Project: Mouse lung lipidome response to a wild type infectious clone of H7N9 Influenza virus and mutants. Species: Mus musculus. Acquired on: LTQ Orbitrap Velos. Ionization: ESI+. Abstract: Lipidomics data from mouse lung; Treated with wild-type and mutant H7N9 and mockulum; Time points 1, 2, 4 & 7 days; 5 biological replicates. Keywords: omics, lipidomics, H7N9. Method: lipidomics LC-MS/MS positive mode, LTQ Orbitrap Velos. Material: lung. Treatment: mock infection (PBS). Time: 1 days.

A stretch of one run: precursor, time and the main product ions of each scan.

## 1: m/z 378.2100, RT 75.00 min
[99.026, 68];
[100.138, 187];
[111.049, 70];
[113.075, 91];
[115.068, 59];
[123.102, 143];
[141.091, 65];
[238.170, 47];
[248.166, 74];
[297.218, 55];
[315.212, 71];
[318.264, 191];
[319.183, 74];
[320.303, 104];
[333.300, 130];
[336.205, 58];
[342.329, 80];
[343.089, 117];
[350.329, 64];
[359.387, 231];
[360.229, 999];
[361.196, 497]

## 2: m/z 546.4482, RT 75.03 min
[447.317, 999];
[486.448, 24];
[488.387, 28];
[527.617, 27];
[528.452, 97];
[529.360, 170]

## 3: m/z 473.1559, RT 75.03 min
[100.112, 34];
[103.075, 57];
[116.967, 218];
[134.978, 23];
[195.035, 999];
[237.082, 370];
[361.155, 36];
[417.217, 61]

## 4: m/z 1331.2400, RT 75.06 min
[359.353, 64];
[393.475, 55];
[415.496, 64];
[477.297, 101];
[491.428, 45];
[551.644, 52];
[557.616, 68];
[599.840, 56];
[667.737, 66];
[687.837, 68];
[693.813, 60];
[791.943, 54];
[817.951, 47];
[886.055, 69];
[918.050, 58];
[994.223, 50];
[1232.416, 50];
[1269.582, 46];
[1272.758, 51];
[1312.539, 56];
[1313.588, 351];
[1314.408, 999]

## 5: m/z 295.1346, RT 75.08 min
[123.049, 95];
[139.136, 26];
[149.150, 93];
[151.171, 61];
[157.054, 27];
[159.195, 31];
[169.140, 28];
[179.051, 57];
[207.170, 42];
[211.217, 40];
[221.199, 39];
[235.108, 111];
[237.087, 423];
[239.043, 36];
[249.242, 79];
[251.279, 31];
[253.168, 100];
[259.223, 112];
[263.241, 26];
[267.301, 49];
[277.198, 999];
[278.130, 47]

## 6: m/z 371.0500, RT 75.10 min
[100.096, 42];
[106.102, 38];
[111.062, 49];
[129.003, 143];
[147.039, 136];
[161.088, 45];
[195.053, 208];
[237.178, 31];
[241.103, 174];
[253.074, 31];
[259.209, 452];
[295.014, 127];
[297.311, 29];
[309.287, 46];
[310.279, 39];
[311.099, 131];
[325.351, 56];
[329.042, 999];
[352.294, 97];
[353.178, 389];
[354.169, 83];
[355.108, 254]

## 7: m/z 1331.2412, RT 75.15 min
[329.301, 61];
[409.473, 33];
[449.714, 44];
[477.452, 35];
[614.701, 37];
[618.540, 51];
[643.948, 34];
[667.834, 43];
[682.676, 41];
[707.667, 44];
[890.581, 59];
[1023.135, 77];
[1024.083, 55];
[1079.288, 39];
[1165.241, 63];
[1219.998, 35];
[1234.033, 84];
[1273.417, 99];
[1314.412, 121];
[1315.559, 213];
[1316.398, 999];
[1317.224, 45]

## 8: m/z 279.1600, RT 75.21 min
[123.072, 30];
[135.139, 21];
[137.126, 31];
[149.113, 235];
[151.189, 35];
[165.129, 26];
[167.150, 90];
[191.170, 30];
[205.080, 999];
[207.255, 28];
[221.241, 75];
[223.230, 49];
[237.214, 69];
[243.209, 106];
[251.234, 22];
[261.187, 512];
[262.284, 74]

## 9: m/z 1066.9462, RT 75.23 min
[537.562, 108];
[577.375, 46];
[657.615, 87];
[667.557, 62];
[750.827, 73];
[793.905, 51];
[925.939, 48];
[954.816, 50];
[978.135, 57];
[981.087, 64];
[992.781, 46];
[1007.308, 222];
[1019.132, 71];
[1023.001, 134];
[1028.070, 79];
[1030.872, 93];
[1031.880, 116];
[1035.321, 78];
[1036.850, 57];
[1048.143, 225];
[1049.191, 999];
[1050.084, 320]

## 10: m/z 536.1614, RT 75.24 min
[100.112, 148];
[147.065, 32];
[149.044, 595];
[167.054, 121];
[221.083, 99];
[223.062, 97];
[225.041, 62];
[239.094, 61];
[281.050, 760];
[299.060, 999];
[326.964, 72];
[341.016, 84];
[344.975, 271];
[355.068, 24];
[359.027, 136];
[415.035, 338];
[417.854, 38];
[476.869, 22]

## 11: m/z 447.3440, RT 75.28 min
[99.083, 142];
[141.085, 735];
[149.026, 69];
[288.089, 46];
[289.160, 999];
[307.219, 347]

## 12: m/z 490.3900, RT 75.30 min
[109.089, 57];
[123.115, 83];
[127.018, 47];
[140.945, 41];
[290.211, 43];
[350.148, 90];
[355.097, 75];
[391.269, 999];
[402.191, 56];
[426.756, 63];
[427.408, 119];
[430.275, 160];
[431.407, 43];
[432.340, 202];
[433.366, 66];
[439.274, 41];
[445.209, 627];
[448.492, 47];
[455.330, 112];
[471.430, 150];
[472.380, 739];
[473.309, 428]

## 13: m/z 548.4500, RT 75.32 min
[211.073, 72];
[305.135, 91];
[306.117, 200];
[312.130, 66];
[418.390, 145];
[431.393, 79];
[448.343, 268];
[449.352, 563];
[460.354, 68];
[475.524, 122];
[486.527, 65];
[488.317, 271];
[489.699, 68];
[490.512, 99];
[503.441, 113];
[504.481, 63];
[512.581, 237];
[513.368, 160];
[529.684, 210];
[530.477, 999];
[531.387, 471];
[539.964, 88]

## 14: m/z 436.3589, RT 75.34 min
[100.070, 594];
[322.960, 37];
[324.941, 32];
[337.340, 33];
[376.364, 23];
[391.237, 999];
[392.112, 32];
[400.381, 29];
[401.278, 38];
[417.370, 45];
[418.401, 230];
[419.337, 60]

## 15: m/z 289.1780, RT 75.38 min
[88.103, 106];
[107.127, 264];
[109.118, 51];
[121.061, 48];
[133.084, 47];
[135.165, 44];
[137.142, 48];
[191.156, 46];
[195.119, 51];
[207.122, 51];
[219.021, 61];
[227.167, 144];
[228.120, 217];
[228.984, 529];
[230.001, 173];
[231.115, 75];
[233.206, 46];
[243.183, 62];
[247.234, 58];
[261.062, 89];
[271.148, 999];
[272.157, 270]

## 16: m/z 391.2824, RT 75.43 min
[71.080, 102];
[113.062, 317];
[148.963, 955];
[166.984, 200];
[233.122, 22];
[261.008, 201];
[279.115, 999];
[373.200, 110];
[374.237, 22]

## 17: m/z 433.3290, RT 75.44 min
[85.106, 298];
[99.048, 128];
[127.050, 545];
[141.072, 645];
[148.945, 175];
[167.033, 21];
[210.955, 49];
[275.057, 911];
[289.057, 999];
[293.125, 202];
[307.142, 229];
[318.871, 31];
[320.884, 282];
[322.872, 210];
[373.255, 31];
[414.464, 34];
[415.332, 154];
[416.335, 49]

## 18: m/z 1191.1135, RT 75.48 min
[889.906, 999];
[890.758, 23];
[917.962, 383];
[1172.853, 35]

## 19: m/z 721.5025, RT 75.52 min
[184.049, 204];
[397.321, 76];
[559.653, 78];
[575.564, 68];
[591.402, 163];
[605.625, 79];
[623.736, 68];
[633.563, 120];
[647.470, 120];
[658.760, 122];
[661.470, 607];
[662.401, 79];
[663.550, 163];
[664.535, 92];
[665.496, 153];
[675.890, 107];
[676.845, 124];
[685.663, 113];
[686.682, 87];
[703.049, 256];
[703.759, 999];
[704.733, 282]

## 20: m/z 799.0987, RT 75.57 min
[184.121, 127];
[429.146, 139];
[524.381, 106];
[525.572, 195];
[543.408, 82];
[555.403, 79];
[605.186, 161];
[657.665, 101];
[700.546, 77];
[725.434, 94];
[739.661, 505];
[740.772, 315];
[741.811, 90];
[743.604, 88];
[753.657, 99];
[754.954, 84];
[756.850, 100];
[763.744, 161];
[765.683, 91];
[780.836, 911];
[781.744, 999];
[782.879, 151]

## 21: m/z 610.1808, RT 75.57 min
[100.112, 95];
[149.044, 182];
[167.054, 43];
[221.083, 293];
[225.042, 25];
[239.094, 152];
[266.997, 55];
[281.050, 159];
[283.262, 66];
[285.008, 388];
[299.060, 209];
[326.966, 21];
[344.974, 67];
[355.068, 999];
[400.983, 124];
[415.034, 96];
[418.994, 73]

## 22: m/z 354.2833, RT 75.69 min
[103.091, 999];
[175.089, 675];
[336.414, 71];
[337.264, 306]

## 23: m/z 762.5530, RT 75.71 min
[100.112, 999];
[184.072, 519];
[185.076, 22];
[495.264, 93];
[551.326, 146];
[607.388, 98];
[663.450, 24]

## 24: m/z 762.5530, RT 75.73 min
[184.042, 116];
[607.416, 94];
[663.520, 999];
[664.156, 46];
[744.732, 69];
[745.753, 22]

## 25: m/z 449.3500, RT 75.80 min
[99.088, 212];
[100.108, 136];
[141.038, 714];
[142.100, 535];
[143.079, 150];
[149.041, 66];
[150.009, 50];
[289.130, 367];
[290.158, 921];
[291.177, 999];
[307.200, 109];
[308.170, 273];
[309.195, 336];
[389.308, 89];
[391.377, 91];
[403.374, 41];
[407.429, 43];
[413.458, 97];
[430.359, 47];
[431.383, 695];
[432.368, 94];
[433.116, 49]

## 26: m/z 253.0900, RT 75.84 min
[109.037, 21];
[123.108, 33];
[151.033, 26];
[153.072, 22];
[165.174, 22];
[168.945, 120];
[177.137, 34];
[179.220, 26];
[193.073, 155];
[195.079, 174];
[197.166, 29];
[207.213, 55];
[211.038, 999];
[217.195, 80];
[235.203, 555];
[236.165, 34]

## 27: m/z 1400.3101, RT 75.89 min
[381.391, 198];
[401.317, 182];
[483.024, 389];
[557.536, 155];
[809.985, 155];
[872.058, 366];
[942.235, 224];
[955.667, 237];
[973.824, 223];
[1060.232, 194];
[1061.674, 202];
[1063.861, 238];
[1143.790, 331];
[1148.200, 329];
[1150.120, 153];
[1312.762, 350];
[1318.412, 149];
[1340.512, 192];
[1356.246, 147];
[1382.544, 999];
[1383.568, 949];
[1398.167, 157]

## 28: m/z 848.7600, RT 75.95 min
[547.532, 21];
[549.516, 576];
[551.550, 288];
[575.538, 999];
[576.560, 35];
[577.567, 491];
[603.613, 129];
[830.822, 51];
[831.787, 191]

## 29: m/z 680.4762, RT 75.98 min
[559.479, 21];
[563.514, 47];
[567.490, 30];
[568.461, 34];
[606.491, 63];
[607.339, 31];
[608.376, 61];
[617.388, 46];
[620.455, 46];
[622.614, 67];
[623.616, 51];
[624.491, 300];
[627.009, 27];
[635.463, 43];
[644.708, 39];
[645.605, 52];
[662.492, 999];
[663.517, 175]

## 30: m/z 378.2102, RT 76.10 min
[97.115, 137];
[99.084, 131];
[101.087, 70];
[110.978, 137];
[113.062, 120];
[115.041, 86];
[123.134, 120];
[142.008, 95];
[164.988, 87];
[248.141, 107];
[279.227, 95];
[318.147, 189];
[319.098, 102];
[320.242, 102];
[332.393, 70];
[333.252, 124];
[336.200, 71];
[342.212, 77];
[343.206, 144];
[359.334, 329];
[360.266, 999];
[361.201, 478]

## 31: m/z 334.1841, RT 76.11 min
[95.085, 458];
[97.065, 734];
[99.044, 655];
[101.059, 368];
[111.887, 287];
[113.060, 575];
[123.080, 480];
[162.090, 373];
[169.086, 377];
[176.828, 269];
[194.015, 411];
[260.174, 263];
[261.141, 275];
[274.178, 592];
[276.159, 342];
[316.148, 340];
[316.189, 813];
[316.227, 999];
[316.295, 409];
[321.675, 292]

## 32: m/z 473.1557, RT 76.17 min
[100.112, 39];
[103.075, 92];
[116.967, 180];
[195.035, 999];
[237.082, 374];
[361.155, 40];
[417.218, 82]

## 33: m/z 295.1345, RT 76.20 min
[97.089, 35];
[123.040, 62];
[135.121, 59];
[137.033, 42];
[141.054, 37];
[149.078, 75];
[167.159, 37];
[177.164, 31];
[179.097, 54];
[183.111, 31];
[235.070, 144];
[236.212, 43];
[237.035, 746];
[237.955, 39];
[241.209, 42];
[249.228, 71];
[252.222, 35];
[253.218, 98];
[259.206, 155];
[267.235, 50];
[277.117, 999];
[278.050, 63]

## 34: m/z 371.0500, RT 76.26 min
[111.021, 55];
[128.996, 198];
[146.996, 169];
[161.065, 35];
[194.932, 202];
[203.089, 30];
[237.162, 32];
[239.196, 28];
[241.116, 202];
[255.080, 31];
[259.103, 653];
[268.251, 32];
[294.948, 98];
[311.050, 135];
[313.177, 36];
[325.313, 64];
[326.271, 33];
[328.990, 999];
[352.255, 103];
[353.155, 428];
[354.254, 43];
[355.066, 342]

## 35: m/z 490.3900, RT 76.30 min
[100.118, 44];
[141.165, 43];
[157.075, 47];
[183.098, 39];
[199.153, 43];
[355.314, 54];
[360.239, 88];
[391.295, 999];
[401.688, 41];
[402.320, 61];
[427.161, 163];
[430.342, 144];
[431.290, 127];
[432.409, 119];
[433.529, 71];
[439.402, 53];
[445.404, 532];
[454.467, 160];
[455.299, 215];
[459.479, 51];
[472.423, 520];
[473.296, 381]

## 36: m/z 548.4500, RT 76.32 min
[305.254, 123];
[306.245, 153];
[348.325, 59];
[418.416, 183];
[448.487, 220];
[449.428, 618];
[473.664, 61];
[474.581, 71];
[475.558, 232];
[488.214, 187];
[490.483, 212];
[491.454, 54];
[493.431, 95];
[502.536, 72];
[503.503, 136];
[505.521, 77];
[512.410, 113];
[513.475, 70];
[529.656, 192];
[530.507, 999];
[531.455, 563];
[539.937, 110]

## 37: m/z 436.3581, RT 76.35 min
[100.097, 721];
[323.084, 29];
[324.090, 22];
[324.916, 40];
[336.998, 28];
[376.275, 35];
[378.378, 32];
[391.285, 999];
[392.344, 23];
[400.460, 26];
[401.381, 27];
[417.447, 48];
[418.362, 196];
[419.289, 83]

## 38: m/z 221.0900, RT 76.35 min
[90.952, 19];
[102.952, 30];
[104.968, 87];
[116.968, 57];
[118.983, 747];
[132.999, 47];
[136.994, 17];
[161.030, 509];
[179.040, 167];
[221.087, 999]

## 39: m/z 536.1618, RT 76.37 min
[100.112, 123];
[147.065, 33];
[149.044, 563];
[167.055, 133];
[221.083, 116];
[223.062, 99];
[225.042, 30];
[239.093, 63];
[281.050, 801];
[299.060, 999];
[326.964, 55];
[341.016, 112];
[344.975, 219];
[359.026, 140];
[415.034, 466];
[417.855, 37];
[476.868, 47]

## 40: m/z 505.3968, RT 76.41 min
[122.986, 50];
[136.970, 31];
[139.036, 34];
[267.172, 33];
[281.102, 41];
[299.076, 38];
[305.183, 64];
[357.301, 46];
[379.655, 40];
[391.383, 45];
[429.339, 88];
[431.488, 33];
[445.378, 143];
[446.328, 91];
[447.359, 118];
[449.399, 45];
[460.394, 132];
[471.305, 62];
[486.788, 105];
[487.555, 999];
[488.576, 200];
[496.959, 55]

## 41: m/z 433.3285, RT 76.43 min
[127.081, 596];
[141.065, 686];
[148.992, 225];
[209.076, 25];
[210.901, 39];
[275.114, 999];
[275.957, 22];
[289.109, 941];
[293.197, 263];
[307.225, 248];
[319.012, 42];
[320.937, 371];
[321.835, 26];
[322.910, 250];
[373.278, 27];
[374.988, 40];
[397.179, 39];
[414.482, 63];
[415.345, 184];
[416.364, 55]

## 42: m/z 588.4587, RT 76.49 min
[142.086, 219];
[332.288, 53];
[353.267, 46];
[379.358, 50];
[447.232, 51];
[458.440, 172];
[471.304, 63];
[489.488, 127];
[502.460, 47];
[514.343, 119];
[525.400, 90];
[528.239, 163];
[529.501, 59];
[530.362, 94];
[542.595, 100];
[543.667, 62];
[546.379, 68];
[552.635, 52];
[553.597, 57];
[569.748, 108];
[570.532, 999];
[571.523, 471]

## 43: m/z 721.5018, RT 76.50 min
[100.112, 185];
[152.805, 58];
[154.926, 52];
[176.945, 57];
[180.213, 60];
[184.072, 999];
[185.077, 151];
[226.764, 67];
[269.320, 53];
[316.744, 57];
[363.264, 64]

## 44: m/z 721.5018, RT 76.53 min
[183.989, 332];
[185.095, 107];
[464.120, 149];
[465.358, 136];
[479.487, 120];
[487.351, 113];
[533.447, 138];
[551.532, 140];
[578.716, 104];
[591.455, 199];
[633.584, 226];
[647.441, 234];
[658.609, 139];
[661.573, 846];
[663.475, 315];
[665.517, 180];
[675.724, 108];
[676.685, 191];
[685.644, 118];
[702.861, 262];
[703.664, 999];
[704.685, 439]

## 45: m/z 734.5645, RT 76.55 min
[183.975, 999];
[496.481, 21];
[674.544, 27];
[716.674, 121];
[717.730, 36]

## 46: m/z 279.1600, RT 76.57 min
[109.084, 27];
[123.087, 27];
[148.985, 279];
[151.111, 25];
[166.896, 114];
[179.141, 33];
[181.155, 27];
[191.130, 34];
[195.171, 47];
[203.192, 27];
[205.019, 999];
[207.156, 24];
[219.083, 55];
[221.222, 100];
[222.135, 27];
[223.116, 62];
[233.221, 70];
[237.109, 48];
[243.218, 125];
[251.145, 61];
[261.141, 624];
[262.261, 29]

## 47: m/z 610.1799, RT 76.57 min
[100.112, 55];
[149.044, 162];
[167.055, 34];
[221.083, 269];
[225.042, 24];
[239.094, 137];
[266.997, 36];
[281.050, 144];
[283.261, 67];
[285.008, 285];
[299.060, 196];
[344.974, 48];
[355.068, 999];
[400.982, 118];
[415.034, 92];
[418.993, 55]

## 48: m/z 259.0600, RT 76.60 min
[95.085, 7];
[95.893, 5];
[114.913, 40];
[115.898, 7];
[116.967, 8];
[149.184, 6];
[151.040, 8];
[156.960, 59];
[174.156, 6];
[175.111, 12];
[199.122, 19];
[199.149, 6];
[201.127, 9];
[216.249, 6];
[217.017, 106];
[217.121, 8];
[217.155, 9];
[218.881, 6];
[230.246, 10];
[231.005, 5];
[241.156, 10];
[259.064, 999]

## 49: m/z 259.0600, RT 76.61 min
[103.031, 68];
[112.095, 40];
[119.118, 63];
[123.158, 33];
[139.140, 36];
[143.097, 37];
[157.066, 50];
[175.174, 77];
[177.180, 61];
[183.119, 32];
[187.071, 45];
[199.196, 253];
[201.132, 92];
[202.014, 34];
[213.127, 73];
[217.154, 213];
[223.246, 33];
[229.195, 33];
[231.204, 175];
[241.144, 999];
[242.215, 285];
[242.850, 33]

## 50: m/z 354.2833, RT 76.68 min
[103.067, 999];
[175.058, 704];
[337.250, 309]

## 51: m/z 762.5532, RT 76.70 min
[100.112, 999];
[124.999, 34];
[184.072, 662];
[439.203, 39];
[495.264, 259];
[551.326, 163];
[607.386, 32]

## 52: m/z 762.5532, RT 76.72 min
[184.029, 118];
[577.614, 24];
[607.437, 86];
[663.534, 999];
[664.573, 25];
[743.989, 29];
[744.770, 48];
[745.849, 26]

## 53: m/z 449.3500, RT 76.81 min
[85.110, 281];
[86.116, 157];
[99.068, 270];
[100.129, 144];
[123.147, 48];
[141.135, 832];
[142.105, 665];
[143.063, 214];
[148.933, 85];
[289.166, 500];
[290.170, 911];
[291.157, 999];
[307.298, 118];
[308.197, 287];
[309.209, 406];
[389.377, 119];
[391.413, 76];
[413.405, 67];
[430.340, 77];
[431.486, 788];
[432.366, 124];
[433.185, 88]

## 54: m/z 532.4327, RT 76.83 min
[169.105, 32];
[251.135, 42];
[337.371, 37];
[369.407, 29];
[381.331, 43];
[403.290, 61];
[415.260, 63];
[433.376, 557];
[456.525, 33];
[458.383, 37];
[469.304, 38];
[472.439, 148];
[473.324, 49];
[474.265, 75];
[475.318, 34];
[476.305, 39];
[487.480, 40];
[490.286, 41];
[496.486, 54];
[497.414, 94];
[514.366, 637];
[515.402, 999]

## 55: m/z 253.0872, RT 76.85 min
[123.094, 28];
[137.102, 30];
[151.043, 26];
[153.042, 24];
[168.914, 82];
[177.124, 20];
[179.177, 22];
[181.177, 20];
[193.032, 161];
[194.984, 241];
[197.204, 30];
[207.151, 54];
[208.948, 24];
[210.980, 999];
[217.118, 110];
[225.118, 23];
[235.142, 528];
[236.217, 33]

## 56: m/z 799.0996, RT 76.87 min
[184.141, 283];
[451.365, 116];
[524.660, 187];
[525.629, 184];
[553.631, 150];
[595.711, 131];
[699.638, 136];
[711.761, 132];
[723.660, 101];
[725.606, 163];
[738.477, 254];
[739.671, 535];
[740.753, 279];
[741.776, 303];
[753.708, 146];
[762.927, 133];
[763.776, 132];
[764.838, 102];
[765.718, 184];
[780.892, 999];
[781.860, 894];
[782.769, 156]

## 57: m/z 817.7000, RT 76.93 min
[183.965, 999];
[184.974, 215];
[186.002, 60];
[407.417, 25];
[561.494, 25];
[632.673, 36];
[697.714, 29];
[699.747, 29];
[713.683, 29];
[715.619, 31];
[741.600, 32];
[743.677, 33];
[757.633, 65];
[758.761, 61];
[759.783, 34];
[771.820, 43];
[773.726, 40];
[781.792, 50];
[782.798, 25];
[798.817, 72];
[799.729, 586];
[800.793, 143]

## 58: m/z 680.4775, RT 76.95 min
[424.404, 22];
[518.428, 29];
[550.387, 23];
[563.508, 35];
[581.565, 26];
[603.471, 36];
[604.573, 46];
[606.458, 77];
[608.483, 53];
[619.717, 44];
[620.517, 45];
[621.613, 68];
[622.496, 61];
[623.568, 50];
[624.452, 217];
[627.016, 27];
[635.582, 64];
[644.532, 39];
[645.650, 98];
[646.519, 26];
[662.513, 999];
[663.558, 249]

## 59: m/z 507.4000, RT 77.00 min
[345.329, 24];
[377.367, 21];
[391.195, 21];
[419.428, 23];
[445.486, 23];
[447.495, 80];
[448.408, 117];
[449.386, 82];
[450.025, 69];
[451.294, 21];
[453.515, 25];
[461.385, 186];
[462.414, 999];
[465.545, 27];
[471.429, 68];
[489.424, 805];
[490.361, 114]

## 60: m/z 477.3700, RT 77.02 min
[109.043, 52];
[123.090, 82];
[137.131, 39];
[151.171, 42];
[165.113, 49];
[237.170, 43];
[255.076, 36];
[279.244, 39];
[309.312, 38];
[389.422, 55];
[403.356, 81];
[414.861, 37];
[417.413, 154];
[419.460, 156];
[420.459, 54];
[421.363, 87];
[431.487, 69];
[432.400, 65];
[441.537, 109];
[458.830, 62];
[459.447, 999];
[460.341, 228]

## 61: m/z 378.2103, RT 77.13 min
[97.125, 99];
[101.043, 101];
[111.106, 97];
[115.095, 101];
[123.131, 112];
[125.092, 70];
[141.082, 65];
[222.182, 92];
[248.144, 77];
[279.186, 103];
[315.118, 106];
[318.308, 181];
[320.273, 97];
[321.359, 88];
[332.364, 94];
[335.268, 68];
[336.341, 96];
[343.207, 176];
[350.019, 77];
[359.436, 207];
[360.327, 999];
[361.293, 640]

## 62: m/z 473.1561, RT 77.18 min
[96.081, 20];
[100.112, 40];
[103.075, 139];
[116.968, 217];
[167.154, 38];
[195.035, 999];
[237.082, 369];
[255.119, 28];
[361.155, 82];
[417.217, 110]

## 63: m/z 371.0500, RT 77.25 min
[100.133, 43];
[111.107, 49];
[128.983, 219];
[147.049, 230];
[195.065, 248];
[239.263, 37];
[241.199, 195];
[253.105, 32];
[259.179, 682];
[268.314, 57];
[269.106, 49];
[295.130, 100];
[309.247, 31];
[311.123, 138];
[313.184, 51];
[325.307, 36];
[329.031, 999];
[335.273, 42];
[352.226, 96];
[353.234, 426];
[354.206, 79];
[355.094, 356]
